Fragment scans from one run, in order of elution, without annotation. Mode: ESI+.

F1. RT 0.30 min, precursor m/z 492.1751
big peaks (over 50%): 150.0581 | mid-size peaks (10 to 50%): 133.0315 104.0528 147.1123 | small peaks (up to 10%): 130.0860 151.0615 152.0557 102.0548 134.0348 148.1165 148.0603

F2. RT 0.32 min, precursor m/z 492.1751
big peaks (over 50%): 150.0583 | mid-size peaks (10 to 50%): 133.0319 104.0529 | small peaks (up to 10%): 151.0608 152.0547 147.1128 102.0555 130.0870 134.0344

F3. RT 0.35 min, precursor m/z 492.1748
big peaks (over 50%): 150.0582 | mid-size peaks (10 to 50%): 133.0316 104.0530 | small peaks (up to 10%): 151.0610 152.0548 102.0552 134.0346

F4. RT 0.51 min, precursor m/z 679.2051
big peaks (over 50%): 679.2078 | small peaks (up to 10%): 509.1474 171.0645 622.0391

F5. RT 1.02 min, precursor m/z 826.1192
big peaks (over 50%): 622.0270 | mid-size peaks (10 to 50%): 188.0708 203.0548 623.0301 205.1000 | small peaks (up to 10%): 644.0096 624.0271 621.9474 189.0753 746.9896 206.0965

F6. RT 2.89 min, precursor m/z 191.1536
big peaks (over 50%): 146.0591 | mid-size peaks (10 to 50%): 128.0487 191.1560 132.0453 | small peaks (up to 10%): 129.0494 91.0539 107.0477 118.0650

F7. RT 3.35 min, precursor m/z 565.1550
big peaks (over 50%): 409.0920 379.0796 391.0817 427.1018 | mid-size peaks (10 to 50%): 511.1209 325.0707 337.0698 349.0711 481.1151 295.0563 433.0915 421.0896 355.0841 410.0952 361.0707 463.0991 380.0854 475.1151 512.1291 363.0859 445.0916 307.0590

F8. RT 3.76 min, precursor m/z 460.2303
big peaks (over 50%): 184.0739 | mid-size peaks (10 to 50%): 104.1074 256.0945 426.2239 312.1218 299.1115 222.0892 | small peaks (up to 10%): 185.0773 427.2289 313.1260 394.1955 238.0845 282.1115 340.1505 86.0961 326.1368 125.0018 294.1112 408.2126 368.1884 354.1738 442.2164

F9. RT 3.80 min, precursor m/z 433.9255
big peaks (over 50%): 147.0439 204.1025 | mid-size peaks (10 to 50%): 292.2020 275.1754 | small peaks (up to 10%): 221.1287 119.0480 203.1172 274.1917 72.0821 218.1189 146.1668 129.1366 421.2133 148.0462

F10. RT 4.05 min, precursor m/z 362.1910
big peaks (over 50%): 362.1910 | mid-size peaks (10 to 50%): 362.6897

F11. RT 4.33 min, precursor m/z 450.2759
big peaks (over 50%): 184.0732 | mid-size peaks (10 to 50%): 104.1081 125.0013 | small peaks (up to 10%): 185.0757 89.0612 133.0873 86.0958 434.2348 177.1157 269.1761 105.1119

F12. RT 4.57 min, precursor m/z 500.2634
big peaks (over 50%): 184.0728 | mid-size peaks (10 to 50%): 312.1203 104.1075 466.2566 423.2366 185.0765 326.1263 256.0935 | small peaks (up to 10%): 368.1863 451.2320 222.0919 124.9996 238.0880 382.1928 299.1166 177.0566 327.1316 354.1682 434.2343

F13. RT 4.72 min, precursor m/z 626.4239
big peaks (over 50%): 623.0331 | mid-size peaks (10 to 50%): 626.4258 624.0358 | small peaks (up to 10%): 541.0082 216.1329 298.2129 513.3376 227.1745 608.4096 622.0323 185.1283 115.0874 199.1832 609.4157 329.2238 540.0126 478.9892 542.0132 559.0200 299.2147 476.9946 286.1775

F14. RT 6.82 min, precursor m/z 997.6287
big peaks (over 50%): 520.3420 | mid-size peaks (10 to 50%): 521.3453 184.0738 | small peaks (up to 10%): 104.1076 522.3477 502.3309

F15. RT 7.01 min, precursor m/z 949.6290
big peaks (over 50%): 496.3420 | mid-size peaks (10 to 50%): 497.3454 184.0743 | small peaks (up to 10%): 104.1077 498.3469 478.3320

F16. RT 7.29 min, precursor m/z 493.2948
big peaks (over 50%): 184.0742 | mid-size peaks (10 to 50%): 104.1084 339.2914 155.0126 | small peaks (up to 10%): 125.0009 313.2760 340.2873 98.9842 86.0983 258.1078

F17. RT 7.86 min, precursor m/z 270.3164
big peaks (over 50%): 270.3164 | mid-size peaks (10 to 50%): 71.0864

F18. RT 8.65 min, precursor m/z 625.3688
big peaks (over 50%): 622.0314 | mid-size peaks (10 to 50%): 623.0339 540.0090 | small peaks (up to 10%): 527.3907 477.9911 558.0184 261.1282 475.9955 393.9714 528.3948 541.0089 455.9896 415.9745

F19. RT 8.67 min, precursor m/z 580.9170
big peaks (over 50%): 467.3819 447.2956 389.2528 | mid-size peaks (10 to 50%): 505.3344 166.0524 397.3678 563.3823 175.1289

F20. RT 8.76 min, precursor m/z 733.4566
big peaks (over 50%): 733.4534 | mid-size peaks (10 to 50%): 453.2124 | small peaks (up to 10%): 184.0742 304.2654 491.3741 521.3098 337.2757 522.3104 492.3745 127.0412

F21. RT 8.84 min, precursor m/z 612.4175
big peaks (over 50%): 612.4163 | small peaks (up to 10%): 389.2585 447.2953 331.2081

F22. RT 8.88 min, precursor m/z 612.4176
big peaks (over 50%): 612.4161 | small peaks (up to 10%): 117.0947 331.2090 175.1358 505.3349 447.2987 282.2760 389.2563 371.2450

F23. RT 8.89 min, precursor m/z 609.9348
big peaks (over 50%): 447.2919 117.0927 389.2570 175.1343

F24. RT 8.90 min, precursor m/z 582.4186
big peaks (over 50%): 166.0545 | mid-size peaks (10 to 50%): 177.0554 397.3690 184.0750 137.0602 | small peaks (up to 10%): 283.2678 149.0285 521.2998 168.0507 178.0588 155.0113 145.0294 398.3737 75.0273 417.3665 147.1185 410.3623 558.0150 74.0248

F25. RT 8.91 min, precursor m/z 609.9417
big peaks (over 50%): 389.2648 175.1357 607.4153 505.3483

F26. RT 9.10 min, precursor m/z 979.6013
big peaks (over 50%): 979.6016 | small peaks (up to 10%): 683.3624 616.5000 337.2740 335.2565 617.5032 699.3533 338.2776 615.5020 261.2268 684.3733 336.2695 597.4932 700.3552 149.1349 308.2999 304.2622 817.5314 339.2900 575.5002 598.4913 307.2709

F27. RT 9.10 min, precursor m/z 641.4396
big peaks (over 50%): 641.4359 | small peaks (up to 10%): 447.2919 389.2526 505.3305 331.2077 563.3851 313.2003 597.4186 117.0968

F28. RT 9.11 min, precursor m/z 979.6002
big peaks (over 50%): 979.6000 | small peaks (up to 10%): 699.3604 337.2800 616.5006 338.2820 335.2643 683.3659 615.5081 339.2817 575.5045 617.5117 336.2607 306.2768 308.3004 700.3641 817.5398 977.5853

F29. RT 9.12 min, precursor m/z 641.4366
big peaks (over 50%): 641.4382 | small peaks (up to 10%): 505.3384 389.2543 447.3031 597.4271 157.1069 563.3821

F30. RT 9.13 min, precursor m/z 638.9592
big peaks (over 50%): 389.2477 117.0906 563.3869 233.1790 505.3390 157.1208 157.1024 303.1475 597.4201

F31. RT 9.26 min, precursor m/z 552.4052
big peaks (over 50%): 165.0908 | mid-size peaks (10 to 50%): 411.3887 550.6291 | small peaks (up to 10%): 166.0957 412.3885 380.3928 124.0403

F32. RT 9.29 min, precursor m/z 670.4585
big peaks (over 50%): 670.4593 | small peaks (up to 10%): 447.2938 389.2544 505.3363 575.5067 563.3837 622.0384 186.1244 506.3375 175.1334 184.0756 117.0925 331.2097 621.4204 390.2513 667.4536 81.0319 255.1594 313.1935 448.3064 564.3849 157.1053

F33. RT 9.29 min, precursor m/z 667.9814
big peaks (over 50%): 505.3355 447.2955 622.0307 563.3704 389.2536 175.1329 117.0918 621.4291 665.4302 186.1259 | mid-size peaks (10 to 50%): 233.1769 157.1058 371.2383 215.1488 331.2141 445.2842 664.4896 337.2819 575.5197 313.1968 387.2370 619.4052

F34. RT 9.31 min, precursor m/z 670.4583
big peaks (over 50%): 670.4575 | small peaks (up to 10%): 447.2938 505.3393 117.0908 389.2478 157.1028 621.4203 175.1352 575.5018 170.1205 390.2523 371.2403 622.0358 571.4378 563.3774 506.3455 233.1730 331.2098 623.0369 487.3125 545.3710

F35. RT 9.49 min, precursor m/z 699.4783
big peaks (over 50%): 699.4792 | small peaks (up to 10%): 447.2947 389.2558 505.3349 621.4194 175.1334 679.4592 117.0915 563.3792 186.1243 599.5081 233.1765 603.5351 313.1997 601.5237 448.2988 680.4698 157.1079 331.2028 564.3916 506.3389 184.0766

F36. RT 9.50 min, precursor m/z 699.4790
big peaks (over 50%): 699.4772 | small peaks (up to 10%): 447.2939 505.3370 563.3788 621.4211 389.2494 117.0896 157.1041 175.1328 679.4652 622.4225 448.3001 599.5059 186.1253 371.2381 233.1708 331.2076 215.1456 564.3786 601.5187 313.1994 390.2557

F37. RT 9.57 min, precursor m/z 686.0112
big peaks (over 50%): 508.4743 | mid-size peaks (10 to 50%): 526.4802 282.2787 509.4805 389.2455 447.2987 339.2915 | small peaks (up to 10%): 175.1308 244.2256 117.0907 264.2675 527.4932 505.3468 121.1015 483.3708 510.4806 448.2911 493.3967 99.0817 313.2000 184.0729 135.1175

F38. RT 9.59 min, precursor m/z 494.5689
big peaks (over 50%): 494.5677 | mid-size peaks (10 to 50%): 184.0748

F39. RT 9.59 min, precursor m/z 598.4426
big peaks (over 50%): 298.3120 | mid-size peaks (10 to 50%): 299.3143 | small peaks (up to 10%): 595.4669

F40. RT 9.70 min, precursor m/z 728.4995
big peaks (over 50%): 728.4992 | small peaks (up to 10%): 505.3376 447.2948 563.3787 117.0906 621.4206 389.2526 175.1320 186.1245 679.4594 184.0757 331.2122 157.1027 506.3404 371.2436 448.2969 390.2571 622.4262 680.4672 564.3852 233.1730 561.3585

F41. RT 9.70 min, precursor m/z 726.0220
big peaks (over 50%): 447.2961 505.3366 389.2510 563.3727 186.1233 117.0905 175.1322 | mid-size peaks (10 to 50%): 621.4164 679.4589 157.1067 233.1739 331.2133 448.2955 506.3359 313.2006 390.2593 184.0751 564.3839 99.0804 115.0743 680.4724 619.4175

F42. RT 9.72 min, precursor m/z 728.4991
big peaks (over 50%): 728.5005 | small peaks (up to 10%): 447.2962 563.3769 505.3350 389.2528 175.1344 117.0910 621.4191 679.4647 157.1035 331.2129 233.1748 506.3358 313.1991 589.4830 184.0747 390.2512 564.3834 186.1267 448.2995 371.2413 680.4629

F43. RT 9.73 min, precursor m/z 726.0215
big peaks (over 50%): 447.2955 117.0908 505.3369 389.2511 175.1329 563.3796 679.4636 621.4286 | mid-size peaks (10 to 50%): 233.1762 186.1225 331.2147 448.2942 157.1224 184.0746 215.1459 115.0746 564.3827 680.4681 313.2048 722.5226 157.1050 506.3442

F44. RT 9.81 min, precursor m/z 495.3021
big peaks (over 50%): 495.3029 | mid-size peaks (10 to 50%): 184.0750 104.1063 242.2907 | small peaks (up to 10%): 493.4421

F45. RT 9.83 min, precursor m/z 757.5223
big peaks (over 50%): 757.5204 | mid-size peaks (10 to 50%): 184.0741 | small peaks (up to 10%): 447.2928 621.4171 563.3764 389.2505 505.3372 117.0902 186.1247 175.1324 679.4634 737.5062 157.1038 433.2324 233.1743 320.2584 615.4986 99.0818 564.3806 215.1474 185.0762 506.3389

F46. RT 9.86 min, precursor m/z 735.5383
big peaks (over 50%): 175.1327 117.0910 108.0869 87.0448 | mid-size peaks (10 to 50%): 233.1760 137.1063 157.1225 115.0744 99.0803 425.3157 166.1284 367.2692 184.0768 204.1554 309.2282 176.1338 308.2979 159.1362 118.0950 116.0805 595.4807 | small peaks (up to 10%): 483.3568

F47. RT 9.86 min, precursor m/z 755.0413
big peaks (over 50%): 184.0733 505.3356 447.2966 389.2532 621.4184 117.0921 563.3792 186.1237 | mid-size peaks (10 to 50%): 679.4639 175.1343 233.1740 737.5004 564.3818 157.1055 448.2991 313.2026 622.4190 215.1476 331.2127 371.2433 680.4636 506.3397

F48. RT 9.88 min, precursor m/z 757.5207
big peaks (over 50%): 757.5202 | small peaks (up to 10%): 184.0740 505.3362 447.2940 563.3773 389.2523 621.4199 117.0906 679.4620 175.1330 737.5024 186.1248 233.1738 506.3392 157.1037 331.2129 215.1449 448.3019 564.3826 622.4240 157.1223 313.1998

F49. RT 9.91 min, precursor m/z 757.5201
big peaks (over 50%): 757.5200 | small peaks (up to 10%): 505.3367 447.2943 184.0744 621.4209 563.3802 389.2523 186.1237 175.1337 117.0917 679.4589 737.5064 331.2080 313.1994 448.2981 564.3846 233.1749 506.3370 622.4241 157.1204 157.1051 215.1440

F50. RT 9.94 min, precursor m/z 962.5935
big peaks (over 50%): 962.5916 | small peaks (up to 10%): 681.3461 683.3636 337.2717 682.3443 335.2619 799.5312 684.3563 336.2607 338.2782

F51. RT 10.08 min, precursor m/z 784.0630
big peaks (over 50%): 447.2931 184.0745 505.3364 563.3792 389.2513 621.4206 117.0912 679.4600 175.1334 | mid-size peaks (10 to 50%): 737.5046 186.1245 233.1737 157.1029 622.4225 215.1455 157.1223 564.3819 99.0803 331.2093 313.1989 448.3006 738.5117

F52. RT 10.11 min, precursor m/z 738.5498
big peaks (over 50%): 738.5509 597.4896 | mid-size peaks (10 to 50%): 598.4926 | small peaks (up to 10%): 599.4951 263.2389 306.2804 337.2761 304.2636 261.2219 135.1166 335.2573

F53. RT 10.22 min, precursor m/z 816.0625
big peaks (over 50%): 816.0629 | small peaks (up to 10%): 447.2971 563.3779 505.3359 621.4199 184.0727 679.4599 389.2531 737.5029 117.0905 186.1243 795.5478 680.4653 175.1335 564.3798 233.1756 448.2959 622.4235 738.5099 157.1218 157.1023 313.1994

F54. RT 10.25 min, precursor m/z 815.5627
big peaks (over 50%): 815.5609 | mid-size peaks (10 to 50%): 184.0739 563.3771 447.2938 505.3353 | small peaks (up to 10%): 389.2505 621.4171 679.4608 186.1236 117.0916 737.5040 175.1331 795.5456 622.4235 233.1741 506.3383 157.1031 331.2078 680.4666 157.1222 564.3777 738.5021

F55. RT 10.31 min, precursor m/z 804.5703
big peaks (over 50%): 117.0911 447.2936 505.3344 175.1333 563.3781 389.2514 621.4195 679.4595 | mid-size peaks (10 to 50%): 233.1743 737.5038 157.1225 795.5447 157.1037 186.1246 115.0755 331.2099 622.4225 448.2979 99.0809 680.4643 108.0856 313.1997

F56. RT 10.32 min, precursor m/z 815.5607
big peaks (over 50%): 815.5612 | small peaks (up to 10%): 563.3780 505.3350 447.2940 621.4205 389.2508 679.4608 737.5037 117.0908 813.5131 186.1242 157.1031 175.1334 795.5475 680.4643 622.4232 331.2095 564.3821 184.0737 233.1746 448.2984 215.1448

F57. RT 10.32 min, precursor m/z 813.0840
big peaks (over 50%): 447.2943 505.3367 563.3784 621.4214 389.2512 679.4614 117.0912 175.1332 186.1248 737.5043 | mid-size peaks (10 to 50%): 233.1746 184.0744 795.5460 157.1212 680.4641 157.1049 506.3396 622.4244 738.5025 331.2108 215.1461 796.5472

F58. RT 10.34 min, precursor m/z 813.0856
big peaks (over 50%): 389.2524 563.3785 447.2937 117.0910 679.4601 621.4196 505.3355 184.0730 737.5051 175.1338 157.1044 | mid-size peaks (10 to 50%): 795.5430 233.1747 622.4210 506.3388 564.3824 186.1242 680.4645 738.5052 331.2102 215.1464 99.0805

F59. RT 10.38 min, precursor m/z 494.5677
big peaks (over 50%): 494.5663 | mid-size peaks (10 to 50%): 216.1374 | small peaks (up to 10%): 234.1485 184.0694 270.3116

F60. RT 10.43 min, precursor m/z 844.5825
big peaks (over 50%): 844.5826 | mid-size peaks (10 to 50%): 184.0735 | small peaks (up to 10%): 505.3347 563.3766 621.4189 447.2934 679.4602 737.5037 389.2532 117.0906 186.1245 795.5474 175.1332 157.1030 233.1754 564.3826 680.4643 215.1457 842.6659 157.1228 506.3398 622.4225

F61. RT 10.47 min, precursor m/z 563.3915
big peaks (over 50%): 447.2913 389.2522 505.3367 | mid-size peaks (10 to 50%): 438.2883 380.2465 409.2689 117.0904 351.2249 175.1331 467.3102 313.1979 409.7713 331.2105 448.2971 371.2401 360.3264 390.2553 429.2888 438.7944 496.3319 467.8112 506.3389

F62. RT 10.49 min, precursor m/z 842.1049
big peaks (over 50%): 563.3774 621.4193 447.2939 505.3364 679.4607 389.2521 184.0738 117.0909 175.1329 737.5028 795.5452 | mid-size peaks (10 to 50%): 186.1243 233.1754 157.1032 157.1209 215.1450 622.4241 564.3812 680.4653 331.2122 738.5067 506.3375

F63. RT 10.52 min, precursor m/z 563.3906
big peaks (over 50%): 447.2944 389.2498 505.3378 438.2898 | mid-size peaks (10 to 50%): 409.2620 380.2451 467.3094 117.0904 351.2262 331.2085 496.3305 438.7931 448.2986 371.2395 313.1977 157.1044 409.7697 175.1325 467.8101 233.1739 380.7481 342.2225

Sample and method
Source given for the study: food metagenome
MS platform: maXis
Run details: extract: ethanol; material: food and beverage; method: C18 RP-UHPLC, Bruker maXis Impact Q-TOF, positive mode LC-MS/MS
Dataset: Global Foodomics dataset 3500
